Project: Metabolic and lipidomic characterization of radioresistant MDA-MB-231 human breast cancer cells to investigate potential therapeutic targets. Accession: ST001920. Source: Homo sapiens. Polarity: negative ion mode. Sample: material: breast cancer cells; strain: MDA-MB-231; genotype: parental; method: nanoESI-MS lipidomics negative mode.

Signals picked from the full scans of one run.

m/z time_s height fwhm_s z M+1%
483.2 65 2.4e3 8 - -
608.1 65 6.4e3 9 - -
835.7 65 5.2e3 2 - -
549.9 65 3.6e3 3 - -
883.6 65 3.5e3 3 - -
508.5 65 3.3e3 2 - -
626.2 65 3.3e3 9 - -
1043.5 65 2.4e3 4 - -
567.0 66 4.4e3 6 - -
1067.6 66 3.6e3 9 - -
613.0 66 5.0e3 7 - -
507.0 66 2.8e3 8 - -
634.9 66 2.8e3 12 - -
1038.0 66 2.5e3 3 - -
583.7 66 6.0e3 6 - -
533.9 66 3.9e3 5 - -
834.1 66 3.6e3 22 - -
580.0 66 3.4e3 16 - -
1014.7 66 2.9e3 3 - -
598.4 66 2.6e3 2 - -
884.7 66 2.5e3 3 - -
619.1 66 2.4e3 3 - -
606.8 66 5.5e3 3 - -
557.0 66 5.4e3 14 - -
808.2 66 5.1e3 2 - -
1012.7 66 2.7e3 15 - -
637.2 66 2.5e3 2 - -
759.5 66 5.6e3 4 - -
551.4 66 2.8e3 1 - -
1063.5 66 2.7e3 3 - -
639.2 66 2.5e3 4 - -
785.2 66 5.3e3 1 - -
613.2 66 4.5e3 6 - -
776.7 66 4.1e3 1 - -
549.1 66 2.9e3 8 - -
590.1 66 3.6e3 4 - -
552.2 66 3.3e3 7 - -
639.8 66 2.8e3 10 - -
809.1 67 4.9e3 4 - -
889.6 67 3.2e3 5 - -
1038.4 67 3.1e3 4 - -
757.6 67 3.0e3 2 - -
1036.6 67 2.5e3 6 1 95
593.6 67 5.7e3 2 - -
588.8 67 5.3e3 17 - -
1038.6 67 4.4e3 1 - -
762.4 67 4.2e3 6 - -
591.1 67 4.0e3 5 - -
862.7 67 3.6e3 7 - -
819.4 67 3.4e3 8 - -
512.1 67 3.0e3 10 - -
842.5 67 2.7e3 9 - -
578.0 67 5.0e3 6 - -
810.6 67 2.7e3 2 - -
1063.0 67 2.7e3 18 - -
871.5 67 2.5e3 6 1 85
789.4 67 6.2e3 5 - -
576.0 67 4.3e3 13 - -
746.6 67 3.4e3 2 - -
612.7 67 5.6e3 6 - -
833.5 67 3.9e3 11 - -
836.7 67 3.8e3 2 - -
831.2 67 3.4e3 5 - -
806.3 67 3.2e3 1 - -
1086.8 67 3.1e3 5 - -
641.0 67 2.6e3 9 - -
750.5 67 2.6e3 6 - -
579.5 67 2.6e3 6 - -
633.8 67 2.5e3 8 - -
512.4 67 2.5e3 4 - -
583.3 67 6.7e3 10 - -
863.6 67 6.0e3 4 1 71
784.3 67 4.8e3 16 - -
844.5 67 3.6e3 7 1 56
819.5 67 3.4e3 2 1 74
551.6 67 3.1e3 5 - -
792.3 67 3.1e3 2 1 67
775.3 67 2.8e3 2 - -
857.5 67 2.6e3 11 - -
565.7 68 5.3e3 1 - -
588.8 68 3.8e3 6 - -
632.1 68 3.2e3 9 - -
533.2 68 3.1e3 3 - -
872.6 68 3.0e3 6 - -
766.4 68 2.9e3 3 - -
813.5 68 2.6e3 1 - -
871.7 68 2.6e3 2 - -
1088.6 68 2.6e3 4 - -
812.7 68 2.4e3 3 - -
595.2 68 6.0e3 10 - -
596.3 68 5.6e3 8 - -
1064.7 68 3.0e3 10 - -
593.2 68 4.3e3 4 - -
759.0 68 4.0e3 4 - -
1038.3 68 2.9e3 11 - -
749.6 68 2.7e3 7 - -
1012.6 68 2.6e3 11 - -
777.5 68 2.6e3 6 - -
578.6 68 2.5e3 1 - -
609.5 68 4.6e3 4 - -
861.6 68 3.8e3 9 1 76
1067.5 68 3.7e3 13 - -
810.4 68 3.5e3 5 - -
810.8 68 2.8e3 2 - -
835.5 68 6.8e3 7 1 65
790.5 68 5.6e3 4 - -
1040.3 68 3.6e3 7 - -
775.8 68 3.3e3 1 - -
618.1 68 3.2e3 8 - -
1062.4 68 3.0e3 2 - -
596.7 68 2.9e3 3 - -
624.1 68 2.8e3 5 - -
598.0 68 2.7e3 19 - -
625.9 68 2.4e3 3 - -
818.4 68 5.4e3 5 - -
558.1 68 4.2e3 8 - -
592.0 68 4.0e3 3 - -
581.9 68 3.7e3 10 - -
757.5 68 3.4e3 3 - -
632.8 68 3.3e3 10 - -
889.7 68 3.1e3 4 - -
766.7 68 3.0e3 3 - -
863.6 68 6.6e3 3 - -
510.1 68 4.0e3 8 - -
617.1 68 3.5e3 7 - -
590.9 68 3.1e3 4 - -
816.4 68 2.9e3 6 - -
718.3 68 2.8e3 2 - -
1062.7 68 2.6e3 3 - -
1087.4 68 2.6e3 7 - -
622.2 68 2.5e3 12 - -
764.4 68 2.4e3 3 - -
511.0 68 6.0e3 6 1 40
615.9 68 5.5e3 11 - -
591.7 68 3.2e3 1 - -
640.1 68 3.0e3 11 - -
1041.6 68 2.8e3 3 - -
508.0 68 2.7e3 8 - -
1066.9 68 2.7e3 2 - -
716.6 68 2.5e3 7 - -
568.2 69 6.1e3 5 - -
775.6 69 3.7e3 7 1 65
804.4 69 2.8e3 5 - -
533.2 69 2.8e3 2 - -
616.0 69 6.1e3 19 - -
583.4 69 5.9e3 2 - -
607.0 69 5.7e3 10 - -
559.7 69 4.9e3 3 - -
631.9 69 2.5e3 2 - -
576.6 69 2.4e3 3 - -
759.5 69 5.2e3 1 - -
607.7 69 4.3e3 5 - -
591.2 69 3.9e3 9 - -
806.2 69 3.6e3 6 - -
589.3 69 3.2e3 3 - -
539.8 69 3.1e3 2 - -
589.3 69 4.2e3 3 - -
836.1 69 3.3e3 2 1 47
1064.6 69 3.1e3 17 1 103
802.4 69 2.7e3 1 1 67
1038.0 69 2.4e3 3 - -
831.5 69 3.6e3 8 - -
510.5 69 3.4e3 2 - -
810.0 69 3.2e3 2 - -
745.8 69 3.0e3 6 - -
820.6 69 2.6e3 4 1 60
578.1 69 4.9e3 10 1 56
758.4 69 4.9e3 7 - -
606.9 69 4.9e3 12 - -
784.2 69 4.2e3 11 - -
774.7 69 4.1e3 3 - -
838.6 69 2.5e3 4 - -
589.6 69 3.2e3 4 - -
614.1 69 2.9e3 8 - -
837.7 69 2.6e3 1 - -
748.6 69 5.3e3 2 - -
551.2 69 3.4e3 6 - -
1042.6 69 2.5e3 6 - -
567.1 70 4.3e3 12 - -
792.5 70 2.7e3 6 1 70
1012.6 70 2.6e3 3 - -
883.6 70 2.5e3 5 - -
1014.8 70 2.4e3 2 - -
808.0 70 6.0e3 4 - -
834.5 70 4.5e3 6 - -
746.6 70 3.1e3 7 - -
889.8 70 3.1e3 2 1 63
722.5 70 3.1e3 5 - -
508.1 70 2.7e3 6 - -
835.8 70 6.0e3 2 - -
790.3 70 5.2e3 4 - -
569.2 70 3.6e3 5 - -
809.8 70 3.5e3 2 1 78
883.6 70 3.3e3 4 1 62
631.0 70 3.1e3 14 - -
748.5 70 4.7e3 5 1 69
747.2 70 4.7e3 1 - -
775.6 70 3.7e3 3 - -
819.7 70 3.4e3 1 - -
804.5 70 3.2e3 7 - -
576.3 70 3.2e3 2 - -
632.8 70 3.2e3 6 - -
1014.5 70 2.8e3 8 - -
792.5 70 2.8e3 6 - -
890.6 70 2.6e3 3 - -
721.6 70 2.6e3 6 - -
759.0 70 4.0e3 4 - -
597.8 70 2.6e3 5 - -
862.4 70 2.5e3 1 - -
814.5 70 2.4e3 6 - -
568.1 70 5.9e3 10 - -
1039.0 70 3.4e3 10 - -
615.4 70 2.7e3 2 - -
599.1 70 2.5e3 3 - -
865.6 70 2.5e3 6 - -
589.9 70 4.3e3 3 - -
834.5 70 3.9e3 4 - -
532.9 70 3.8e3 4 - -
819.5 70 3.6e3 4 - -
1040.6 70 3.5e3 8 - -
1067.8 70 3.3e3 6 1 65
832.4 70 3.3e3 7 - -
508.4 70 3.1e3 3 - -
766.6 70 2.8e3 3 - -
600.0 70 2.6e3 1 - -
595.2 70 6.0e3 8 - -
595.1 70 5.9e3 12 1 62
789.4 70 5.8e3 9 1 79
718.6 70 5.6e3 7 1 61
592.1 70 4.5e3 4 - -
607.2 70 4.4e3 3 - -
774.5 70 3.6e3 9 - -
1013.6 70 2.6e3 3 - -
759.6 71 6.5e3 2 - -
568.2 71 5.6e3 6 - -
808.6 71 4.6e3 5 - -
540.3 71 4.3e3 2 - -
784.8 71 4.2e3 4 - -
1066.3 71 3.9e3 2 - -
538.7 71 3.9e3 1 - -
577.7 71 3.6e3 1 - -
1069.4 71 2.5e3 3 - -
835.8 71 5.1e3 2 - -
589.1 71 5.0e3 13 - -
719.6 71 3.1e3 3 - -
1087.9 71 2.5e3 4 - -
836.2 71 3.4e3 5 - -
582.6 71 6.2e3 5 - -
590.9 71 3.6e3 2 - -
634.2 71 2.9e3 4 - -
631.1 71 2.6e3 2 - -
761.4 71 6.7e3 9 - -
590.2 71 4.6e3 6 - -
807.0 71 4.4e3 5 - -
911.6 71 2.5e3 4 - -
863.6 71 6.2e3 6 - -
557.0 71 4.8e3 8 - -
809.9 71 3.9e3 3 - -
618.1 71 3.4e3 3 1 58
812.5 71 3.3e3 6 - -
635.0 71 2.5e3 10 - -
578.1 71 5.5e3 11 - -
831.7 71 3.9e3 7 1 70
1067.5 71 3.5e3 7 - -
569.2 71 3.2e3 6 - -
832.6 71 3.1e3 11 - -
732.3 71 2.6e3 11 1 71
596.2 71 5.8e3 5 - -
576.1 71 4.1e3 7 - -
889.6 71 3.3e3 3 - -
861.6 72 4.7e3 8 - -
540.1 72 4.0e3 7 - -
1039.2 72 2.9e3 10 1 62
557.7 72 2.8e3 3 - -
1087.8 72 2.6e3 18 1 88
773.6 72 2.6e3 9 - -
863.7 72 6.6e3 1 1 55
587.9 72 5.5e3 15 - -
806.7 72 4.2e3 10 - -
762.4 72 4.1e3 6 1 38
551.1 72 3.7e3 8 - -
837.6 72 3.4e3 3 - -
837.5 72 3.2e3 10 - -
1063.5 72 2.6e3 2 - -
566.4 72 6.6e3 1 - -
538.3 72 5.8e3 3 - -
758.2 72 5.3e3 17 - -
593.2 72 4.4e3 7 - -
784.0 72 4.3e3 8 - -
580.3 72 4.0e3 4 1 49
597.2 72 3.9e3 7 - -
757.6 72 3.5e3 2 - -
587.5 72 5.5e3 3 - -
593.6 72 5.2e3 4 - -
1066.6 72 4.2e3 8 - -
1012.5 72 3.2e3 3 - -
808.3 72 6.1e3 7 - -
818.3 72 6.0e3 3 - -
577.2 72 3.3e3 4 - -
764.6 72 2.9e3 8 - -
1037.5 72 2.7e3 7 - -
820.4 72 2.6e3 6 - -
637.0 72 2.5e3 6 - -
507.1 72 2.5e3 7 - -
590.0 72 4.6e3 11 - -
552.1 72 3.3e3 9 - -
821.5 72 2.9e3 7 1 68
579.1 72 2.8e3 8 - -
610.0 72 6.6e3 14 - -
592.2 72 5.1e3 2 - -
591.5 72 3.3e3 2 - -
750.6 72 3.2e3 4 - -
1062.4 72 2.8e3 7 - -
911.6 72 2.5e3 4 - -
618.9 72 2.4e3 5 - -
776.5 73 3.8e3 6 1 41
716.5 73 2.8e3 7 - -
807.6 73 6.6e3 1 - -
558.6 73 6.6e3 3 - -
757.8 73 4.1e3 4 - -
805.5 73 3.9e3 9 - -
615.1 73 3.3e3 13 - -
579.3 73 2.7e3 3 - -
511.1 73 6.4e3 11 - -
509.3 73 6.0e3 1 - -
597.2 73 3.9e3 14 - -
810.3 73 3.7e3 6 - -
819.4 73 3.3e3 3 - -
632.1 73 2.8e3 12 - -
746.8 73 2.6e3 2 - -
1086.9 73 2.4e3 10 1 72
600.1 73 3.1e3 8 - -
539.8 73 2.6e3 4 - -
642.2 73 2.5e3 2 - -
511.1 73 6.5e3 6 - -
510.4 73 4.1e3 2 - -
606.4 73 3.7e3 3 - -
792.5 73 3.4e3 4 - -
833.7 73 3.4e3 10 - -
783.6 73 3.1e3 1 - -
632.8 73 2.8e3 5 - -
618.8 73 2.5e3 8 - -
550.2 73 3.7e3 8 - -
594.8 73 3.5e3 2 - -
811.8 73 2.4e3 4 - -
611.2 73 6.1e3 4 - -
861.6 73 4.8e3 6 - -
556.8 73 4.4e3 6 - -
888.6 73 3.8e3 4 1 81
615.3 73 3.4e3 15 - -
816.5 73 3.1e3 6 - -
630.2 73 2.5e3 8 - -
619.0 73 2.4e3 6 - -
747.5 73 6.7e3 3 - -
718.6 73 5.1e3 5 1 72
567.1 73 4.8e3 13 - -
533.1 73 3.1e3 15 - -
745.5 73 2.9e3 4 - -
615.6 73 2.7e3 1 - -
773.7 73 2.7e3 8 - -
557.3 74 4.4e3 2 - -
889.7 74 3.6e3 2 - -
808.2 74 6.5e3 4 - -
534.2 74 4.6e3 6 - -
580.5 74 4.0e3 18 - -
588.8 74 3.5e3 1 - -
883.6 74 3.2e3 3 - -
1068.3 74 3.2e3 12 - -
1038.2 74 3.0e3 5 - -
617.3 74 2.8e3 2 - -
508.2 74 2.8e3 8 - -
784.0 74 4.0e3 10 - -
834.3 74 3.6e3 8 - -
550.2 74 3.6e3 5 - -
614.2 74 3.3e3 6 - -
507.0 74 3.0e3 6 - -
832.7 74 2.8e3 2 - -
1085.5 74 2.4e3 3 - -
693.5 74 2.4e3 4 - -
748.6 74 5.7e3 2 - -
598.2 74 3.5e3 14 - -
550.7 74 2.9e3 2 - -
766.5 74 2.8e3 6 - -
1014.0 74 2.7e3 2 - -
832.9 74 2.5e3 1 - -
838.4 74 2.4e3 4 - -
578.4 74 4.2e3 3 - -
791.6 74 2.9e3 3 - -
846.5 74 2.9e3 2 - -
844.6 74 2.6e3 2 - -
818.5 74 5.3e3 8 - -
631.0 74 3.7e3 6 - -
774.6 74 3.4e3 1 - -
556.4 74 3.0e3 2 - -
592.8 74 2.9e3 4 - -
549.3 74 2.8e3 2 - -
626.2 74 2.4e3 14 - -
608.5 74 6.7e3 5 - -
633.1 74 4.0e3 5 - -
510.1 74 3.9e3 8 - -
